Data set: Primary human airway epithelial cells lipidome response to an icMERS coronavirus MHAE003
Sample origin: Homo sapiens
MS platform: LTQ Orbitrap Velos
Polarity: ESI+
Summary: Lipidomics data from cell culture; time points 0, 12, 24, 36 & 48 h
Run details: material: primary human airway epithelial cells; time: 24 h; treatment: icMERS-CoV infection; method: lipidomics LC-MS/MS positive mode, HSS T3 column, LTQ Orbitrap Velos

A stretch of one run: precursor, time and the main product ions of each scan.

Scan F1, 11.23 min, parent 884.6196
(699.805 237)
(744.965 87)
(746.057 136)
(754.830 90)
(761.808 151)
(771.821 161)
(772.932 186)
(797.060 105)
(799.389 144)
(849.672 119)
(851.158 118)
(852.765 113)
(866.783 550)
(867.782 1000)

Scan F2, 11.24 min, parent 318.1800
(149.145 623)
(150.099 155)
(195.213 64)
(233.267 92)
(243.259 69)
(244.281 63)
(271.321 148)
(272.324 191)
(289.359 1000)
(290.350 426)
(299.299 409)
(300.266 535)
(301.204 166)
(304.250 67)

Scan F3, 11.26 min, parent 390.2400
(306.339 1000)
(307.309 209)
(362.418 57)
(372.419 107)

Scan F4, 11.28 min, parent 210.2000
(113.087 21)
(138.156 1000)
(153.184 161)
(153.955 17)
(192.150 56)

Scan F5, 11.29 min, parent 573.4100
(383.446 203)
(384.391 107)
(392.402 1000)
(457.461 153)
(461.524 208)
(513.566 180)
(515.523 149)
(528.563 112)
(539.541 172)
(541.544 133)
(554.772 199)
(555.611 366)
(556.535 216)
(562.672 258)

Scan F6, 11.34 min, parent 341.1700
(149.126 123)
(191.212 15)
(219.209 1000)
(219.841 139)
(323.370 87)
(324.252 11)

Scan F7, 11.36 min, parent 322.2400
(210.199 56)
(220.256 80)
(221.217 76)
(236.243 57)
(238.255 101)
(263.285 62)
(264.325 87)
(276.306 60)
(277.274 68)
(286.332 66)
(290.332 88)
(294.367 99)
(304.298 1000)
(305.224 168)

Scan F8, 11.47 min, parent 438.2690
(96.081 36)
(108.051 36)
(218.135 32)
(291.190 96)
(308.196 246)
(309.199 606)
(310.211 28)
(337.186 63)
(338.232 109)
(367.251 38)
(374.241 39)
(375.246 496)
(392.259 93)
(393.256 1000)

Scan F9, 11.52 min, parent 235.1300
(85.078 38)
(113.133 422)
(135.093 1000)
(149.111 54)
(149.865 15)
(152.034 19)
(161.189 46)
(165.186 39)
(167.144 116)
(177.224 50)
(179.205 40)
(181.159 36)
(189.211 65)
(191.245 36)

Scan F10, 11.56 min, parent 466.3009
(319.364 276)
(320.389 199)
(321.369 12)
(337.331 41)
(338.396 33)
(375.447 16)
(376.420 19)
(393.467 18)
(407.463 14)
(421.430 1000)
(422.434 970)
(423.230 39)
(448.521 14)
(449.516 46)

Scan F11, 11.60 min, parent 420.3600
(189.233 40)
(233.279 50)
(282.158 99)
(305.361 56)
(316.745 47)
(320.098 73)
(334.682 38)
(364.422 214)
(365.030 42)
(375.746 60)
(378.672 53)
(385.475 75)
(402.452 1000)
(403.462 297)

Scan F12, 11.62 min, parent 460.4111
(140.971 104)
(209.256 224)
(211.224 27)
(259.181 25)
(349.354 1000)
(350.394 46)
(359.268 25)
(402.490 233)
(404.412 416)
(406.256 21)
(415.500 92)
(442.428 310)
(443.473 175)
(445.522 22)

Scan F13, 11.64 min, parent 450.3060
(283.214 101)
(376.449 81)
(387.130 89)
(390.408 74)
(391.477 77)
(392.402 1000)
(393.714 235)
(404.417 213)
(405.496 278)
(408.363 105)
(415.426 98)
(418.477 164)
(432.453 533)
(433.365 209)

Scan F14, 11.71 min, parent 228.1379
(127.168 75)
(137.159 24)
(139.123 22)
(142.139 105)
(165.211 27)
(167.936 141)
(174.226 22)
(177.181 45)
(185.112 38)
(186.176 111)
(186.852 25)
(198.049 30)
(210.266 1000)
(211.224 887)

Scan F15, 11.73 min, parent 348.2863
(140.152 309)
(209.238 145)
(233.265 108)
(235.244 272)
(285.356 106)
(288.344 76)
(289.343 130)
(292.365 126)
(302.333 117)
(303.368 98)
(306.266 78)
(313.388 90)
(330.369 1000)
(331.349 530)

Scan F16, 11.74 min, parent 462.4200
(140.170 80)
(141.175 52)
(209.250 12)
(235.245 11)
(321.374 115)
(322.388 251)
(323.398 50)
(348.415 414)
(349.425 1000)
(350.414 187)
(444.485 18)

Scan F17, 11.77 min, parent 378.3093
(251.213 17)
(266.237 1000)
(266.839 90)
(333.350 219)
(360.387 54)

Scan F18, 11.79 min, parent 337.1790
(119.155 43)
(123.096 44)
(149.057 98)
(179.207 35)
(215.275 61)
(223.260 27)
(277.323 48)
(291.316 54)
(292.284 34)
(295.289 57)
(305.356 38)
(309.346 83)
(319.377 1000)
(320.102 142)

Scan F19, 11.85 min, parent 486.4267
(140.149 89)
(301.350 44)
(347.382 219)
(373.431 73)
(374.402 1000)
(405.474 55)
(423.410 110)
(428.422 48)
(441.380 107)
(451.405 81)
(454.555 36)
(468.508 192)
(469.372 179)
(474.805 44)

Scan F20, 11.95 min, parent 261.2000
(123.108 219)
(135.096 151)
(139.070 349)
(149.161 768)
(159.121 109)
(175.205 80)
(187.185 387)
(191.197 309)
(201.193 160)
(205.201 364)
(215.256 203)
(217.272 207)
(219.166 166)
(233.252 1000)

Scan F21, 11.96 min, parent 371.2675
(231.149 63)
(255.299 66)
(259.278 55)
(287.199 56)
(308.366 82)
(311.296 87)
(315.227 414)
(325.334 64)
(326.353 48)
(329.053 71)
(335.403 50)
(353.353 496)
(354.308 74)
(355.216 1000)

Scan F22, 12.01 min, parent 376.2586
(209.233 104)
(293.366 571)
(302.356 273)
(315.387 83)
(331.273 169)
(332.299 52)
(357.441 68)
(358.416 1000)
(359.395 275)

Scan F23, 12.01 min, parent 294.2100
(140.185 32)
(147.116 11)
(153.105 10)
(167.193 18)
(181.221 11)
(196.252 10)
(221.261 631)
(222.161 43)
(234.280 15)
(252.300 16)
(265.165 11)
(266.164 23)
(277.315 1000)

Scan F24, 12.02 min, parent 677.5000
(124.112 30)
(140.143 982)
(362.264 31)
(474.390 267)
(538.369 129)
(556.469 56)
(564.384 50)
(565.379 68)
(572.461 66)
(587.439 30)
(630.504 46)
(643.501 46)
(645.479 150)
(677.505 1000)

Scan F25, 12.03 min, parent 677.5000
(426.415 50)
(474.571 215)
(538.532 1000)
(539.185 51)
(556.674 60)
(564.577 158)
(565.567 735)
(572.659 216)
(630.759 152)
(643.712 199)
(645.679 220)
(659.867 134)
(668.539 190)
(669.199 54)

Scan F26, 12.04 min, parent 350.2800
(123.084 33)
(184.171 318)
(237.220 29)
(238.302 31)
(248.262 30)
(290.314 60)
(304.212 54)
(305.373 167)
(314.350 113)
(316.259 28)
(322.395 68)
(332.389 1000)
(333.404 890)
(334.276 44)

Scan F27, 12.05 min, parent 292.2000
(123.109 72)
(170.214 120)
(179.231 79)
(218.259 83)
(221.250 201)
(222.239 97)
(233.271 122)
(235.235 223)
(236.088 345)
(260.327 97)
(263.940 657)
(273.311 103)
(274.310 1000)
(275.293 160)

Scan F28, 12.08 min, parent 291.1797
(149.172 37)
(169.174 87)
(173.041 31)
(175.072 31)
(179.109 208)
(193.237 29)
(233.251 27)
(235.159 1000)
(235.892 91)
(245.308 62)
(255.268 47)
(263.293 89)
(263.936 32)
(274.330 23)

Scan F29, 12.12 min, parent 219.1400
(107.115 35)
(123.142 96)
(135.127 209)
(145.149 236)
(149.169 446)
(159.151 107)
(163.142 414)
(163.862 49)
(177.193 359)
(177.948 32)
(191.162 194)
(191.947 43)
(201.225 1000)
(201.993 136)

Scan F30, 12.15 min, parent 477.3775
(98.096 9)
(102.128 73)
(140.106 16)
(140.143 9)
(193.119 7)
(211.129 85)
(251.160 5)
(293.208 6)
(305.244 22)
(323.254 157)
(364.283 10)
(365.252 377)
(405.332 14)
(477.377 1000)

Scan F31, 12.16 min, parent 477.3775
(211.181 44)
(323.373 229)
(365.375 1000)
(366.038 58)
(374.426 33)
(375.374 40)
(390.383 71)
(405.480 35)
(419.462 34)
(421.468 30)
(445.415 30)
(458.530 27)
(459.452 131)
(460.375 56)

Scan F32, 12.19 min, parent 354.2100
(103.119 1000)
(123.053 66)
(175.153 680)
(184.237 89)
(189.081 85)
(190.154 111)
(209.138 40)
(231.251 198)
(232.240 252)
(241.114 56)
(254.292 62)
(267.007 80)
(296.363 79)
(337.335 864)

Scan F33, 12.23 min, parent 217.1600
(119.112 85)
(121.149 118)
(123.149 133)
(135.113 1000)
(149.138 212)
(157.020 276)
(158.091 157)
(161.190 755)
(171.222 91)
(173.152 148)
(174.202 97)
(175.215 735)
(176.048 118)
(189.147 666)

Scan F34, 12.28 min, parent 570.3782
(392.423 300)
(438.798 327)
(489.530 213)
(507.618 216)
(509.852 150)
(510.723 140)
(512.521 254)
(524.557 147)
(525.597 207)
(532.237 145)
(535.608 151)
(551.632 202)
(552.599 1000)
(553.596 771)

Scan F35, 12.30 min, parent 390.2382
(223.216 42)
(306.325 1000)
(307.304 181)
(308.144 11)
(362.438 48)
(372.433 26)

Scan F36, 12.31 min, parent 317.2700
(97.065 80)
(125.132 92)
(135.080 81)
(135.117 42)
(149.059 1000)
(153.127 120)
(187.111 44)
(191.106 99)
(215.143 40)
(259.169 56)
(271.205 64)
(289.216 404)
(299.199 98)
(317.272 40)

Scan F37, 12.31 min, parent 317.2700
(105.042 26)
(135.132 86)
(145.182 47)
(149.143 684)
(153.160 131)
(173.186 89)
(189.233 74)
(191.244 97)
(203.257 25)
(215.273 77)
(233.251 123)
(261.324 102)
(299.361 1000)
(300.708 49)

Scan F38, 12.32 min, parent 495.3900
(263.331 17)
(341.404 91)
(357.283 28)
(383.473 1000)
(392.485 277)
(394.451 33)
(421.475 19)
(435.490 43)
(436.899 27)
(439.245 51)
(449.760 18)
(450.507 20)
(463.456 26)
(477.552 235)

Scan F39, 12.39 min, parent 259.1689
(135.137 132)
(137.167 254)
(147.004 64)
(162.184 82)
(163.116 119)
(185.153 296)
(189.204 220)
(199.113 257)
(199.974 60)
(202.214 68)
(216.122 51)
(217.266 499)
(241.299 1000)
(242.253 80)

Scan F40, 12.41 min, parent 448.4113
(140.154 558)
(140.850 18)
(309.366 491)
(310.180 30)
(336.397 1000)
(385.446 27)
(388.348 24)
(390.385 246)
(392.359 44)
(403.462 30)
(416.343 27)
(430.446 175)
(431.484 67)
(432.243 79)

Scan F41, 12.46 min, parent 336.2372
(123.089 33)
(163.215 30)
(189.234 22)
(221.281 26)
(235.276 104)
(266.256 135)
(276.287 33)
(277.212 29)
(291.240 1000)
(300.184 56)
(301.324 39)
(304.289 303)
(318.329 818)
(319.392 310)

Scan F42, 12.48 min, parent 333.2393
(149.077 59)
(193.020 38)
(195.197 37)
(205.215 45)
(211.238 99)
(245.245 57)
(255.253 131)
(263.240 64)
(273.246 317)
(277.320 69)
(287.289 67)
(297.350 48)
(315.302 1000)
(316.277 68)

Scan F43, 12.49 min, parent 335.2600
(119.099 51)
(217.252 45)
(219.229 38)
(223.214 56)
(233.241 43)
(265.216 449)
(265.944 27)
(277.290 60)
(279.295 41)
(299.343 39)
(303.310 542)
(303.917 34)
(317.298 1000)
(318.358 52)

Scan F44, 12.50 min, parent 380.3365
(258.318 33)
(305.307 37)
(317.288 45)
(320.349 54)
(321.352 47)
(322.350 112)
(323.711 73)
(324.378 52)
(335.357 131)
(338.329 40)
(344.411 58)
(348.370 147)
(362.418 825)
(363.424 1000)

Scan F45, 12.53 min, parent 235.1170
(113.146 372)
(115.112 28)
(118.854 23)
(139.179 68)
(149.151 437)
(151.885 57)
(161.137 108)
(175.215 242)
(178.226 109)
(179.123 1000)
(179.887 68)
(191.216 34)
(192.069 39)
(219.218 20)

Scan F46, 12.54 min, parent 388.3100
(138.148 49)
(163.071 279)
(216.258 50)
(241.282 83)
(285.289 74)
(297.302 122)
(326.304 49)
(332.395 221)
(341.898 53)
(343.249 1000)
(353.423 191)
(372.187 884)
(373.450 463)
(374.209 54)

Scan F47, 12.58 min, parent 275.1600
(135.120 84)
(149.092 155)
(177.150 98)
(191.132 160)
(201.160 102)
(215.239 114)
(217.235 179)
(219.207 293)
(229.240 313)
(231.216 121)
(233.225 201)
(247.225 159)
(257.278 1000)
(258.247 84)

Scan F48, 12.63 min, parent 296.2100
(124.103 15)
(195.071 11)
(212.267 16)
(221.262 31)
(222.238 79)
(223.216 148)
(224.152 25)
(260.251 22)
(264.320 22)
(279.343 1000)

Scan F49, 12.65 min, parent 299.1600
(74.049 153)
(159.192 30)
(177.151 993)
(177.820 84)
(185.112 32)
(195.245 30)
(197.207 123)
(203.150 44)
(223.283 34)
(243.189 251)
(255.319 35)
(264.989 34)
(267.318 54)
(281.216 1000)

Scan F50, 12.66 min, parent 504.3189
(300.312 253)
(301.107 198)
(418.441 170)
(429.493 201)
(441.426 257)
(444.402 162)
(446.392 280)
(459.410 980)
(468.474 159)
(469.419 173)
(485.515 205)
(486.476 1000)
(487.413 318)
(488.582 182)

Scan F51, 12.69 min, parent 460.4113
(299.349 31)
(322.858 54)
(349.315 435)
(350.061 61)
(360.391 23)
(379.722 31)
(381.430 28)
(400.460 42)
(403.406 174)
(404.412 1000)
(405.269 22)
(425.404 42)
(428.679 40)
(443.483 78)

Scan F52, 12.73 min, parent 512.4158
(97.101 44)
(109.028 354)
(117.091 79)
(133.086 1000)
(137.059 493)
(177.112 271)
(257.247 75)
(291.193 44)
(327.201 87)
(344.196 69)
(375.251 51)
(376.259 170)
(428.254 516)
(495.389 42)

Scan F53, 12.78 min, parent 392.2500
(106.911 11)
(149.059 12)
(207.112 38)
(224.141 19)
(289.178 24)
(290.182 78)
(298.288 12)
(306.181 152)
(307.184 527)
(308.196 1000)
(309.176 12)
(364.249 19)
(374.242 399)
(392.247 553)

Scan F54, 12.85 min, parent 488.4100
(140.183 171)
(301.357 13)
(349.424 99)
(374.438 75)
(375.438 244)
(376.431 1000)
(386.456 13)
(416.495 16)
(425.467 20)
(428.391 13)
(431.827 23)
(443.422 45)
(470.455 79)
(471.356 163)

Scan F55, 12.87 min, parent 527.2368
(425.469 191)
(451.348 189)
(453.424 220)
(467.437 388)
(469.503 650)
(470.467 261)
(471.424 254)
(481.469 227)
(482.561 242)
(495.530 525)
(497.525 898)
(508.580 329)
(509.575 1000)
(510.486 317)

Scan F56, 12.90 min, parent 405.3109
(169.206 447)
(170.178 1000)
(170.815 167)
(219.227 76)
(332.369 295)
(345.413 64)
(347.407 88)
(348.415 59)
(349.253 146)
(359.387 60)
(373.373 57)
(386.471 101)
(387.471 743)
(388.413 59)

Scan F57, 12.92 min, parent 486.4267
(116.107 8)
(133.085 10)
(140.143 219)
(149.023 79)
(199.075 14)
(217.085 41)
(235.095 72)
(347.290 68)
(373.306 28)
(374.301 95)
(383.111 192)
(433.163 8)
(469.184 210)
(486.426 1000)

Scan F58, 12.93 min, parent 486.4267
(347.420 56)
(348.372 17)
(374.427 252)
(422.335 10)
(430.882 55)
(441.430 13)
(469.319 1000)
(470.247 42)
(478.652 13)

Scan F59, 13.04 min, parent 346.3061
(91.054 28)
(114.091 595)
(136.112 36)
(149.059 76)
(149.096 33)
(177.090 381)
(177.114 68)
(211.205 604)
(217.108 29)
(218.117 351)
(258.148 83)
(275.138 289)
(328.225 39)
(331.201 1000)

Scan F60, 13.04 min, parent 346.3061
(177.123 50)
(212.054 18)
(220.277 16)
(223.247 12)
(269.264 13)
(272.207 12)
(311.382 14)
(328.362 143)
(329.398 80)
(331.376 1000)
(332.399 28)
